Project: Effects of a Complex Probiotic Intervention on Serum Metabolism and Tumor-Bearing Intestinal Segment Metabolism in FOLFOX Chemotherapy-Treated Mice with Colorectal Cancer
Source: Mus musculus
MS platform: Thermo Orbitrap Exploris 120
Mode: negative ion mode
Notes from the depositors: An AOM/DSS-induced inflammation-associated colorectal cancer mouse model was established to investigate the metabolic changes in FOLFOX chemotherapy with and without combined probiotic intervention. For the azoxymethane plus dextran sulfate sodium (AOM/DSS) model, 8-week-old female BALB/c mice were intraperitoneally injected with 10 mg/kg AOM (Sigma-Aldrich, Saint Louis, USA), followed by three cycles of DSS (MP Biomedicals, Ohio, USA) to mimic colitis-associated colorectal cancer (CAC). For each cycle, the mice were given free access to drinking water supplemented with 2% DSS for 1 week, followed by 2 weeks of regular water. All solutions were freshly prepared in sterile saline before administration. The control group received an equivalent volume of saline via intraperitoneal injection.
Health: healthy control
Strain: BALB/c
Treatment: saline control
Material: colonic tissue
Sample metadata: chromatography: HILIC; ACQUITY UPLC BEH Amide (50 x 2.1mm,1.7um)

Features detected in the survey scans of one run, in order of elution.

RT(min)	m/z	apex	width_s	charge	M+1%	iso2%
1.79	581.320	3.1e5	4	-	-	-
1.79	474.296	2.8e5	3	-	-	-
1.79	140.986	2.3e5	17	-	-	-
1.79	308.000	2.1e5	51	-	-	-
1.79	146.024	1.5e5	26	-	-	-
1.79	239.059	1.4e5	5	-	-	-
1.79	879.497	1.3e5	3	-	-	-
1.79	182.988	1.3e5	27	-	-	-
1.79	261.054	1.2e5	3	-	-	-
1.80	560.273	1.3e6	4	1	26	-
1.80	983.642	6.5e5	3	1	40	-
1.80	947.582	6.4e5	3	1	50	-
1.80	963.577	5.9e5	3	-	-	-
1.80	562.221	5.7e5	3	1	30	-
1.80	367.098	4.6e5	47	-	-	-
1.80	98.506	4.5e5	3	-	-	-
1.80	640.344	4.4e5	3	-	-	-
1.80	653.339	4.4e5	4	-	-	-
1.80	987.579	4.3e5	3	-	-	-
1.80	484.280	3.7e5	3	-	-	-
1.80	104.034	3.7e5	13	-	-	-
1.80	655.355	3.6e5	3	-	-	-
1.80	652.308	3.3e5	3	-	-	-
1.80	843.536	3.2e5	3	-	-	-
1.80	98.171	2.4e5	3	-	-	-
1.80	965.582	2.4e5	3	-	-	-
1.80	241.045	2.1e5	31	-	-	-
1.80	368.137	2.1e5	11	-	-	-
1.80	365.138	2.0e5	11	-	-	-
1.80	356.170	1.9e5	13	-	-	-
1.80	80.600	1.7e5	3	-	-	-
1.80	662.437	1.6e5	3	-	-	-
1.80	165.019	1.5e5	5	-	-	-
1.80	236.104	1.5e5	29	-	-	-
1.80	350.107	1.2e5	3	-	-	-
1.81	293.174	1.2e6	21	1	18	-
1.81	98.395	8.9e5	3	-	-	-
1.81	275.022	8.8e5	5	-	-	-
1.81	473.115	8.7e5	7	1	16	-
1.81	524.332	7.5e5	3	1	34	-
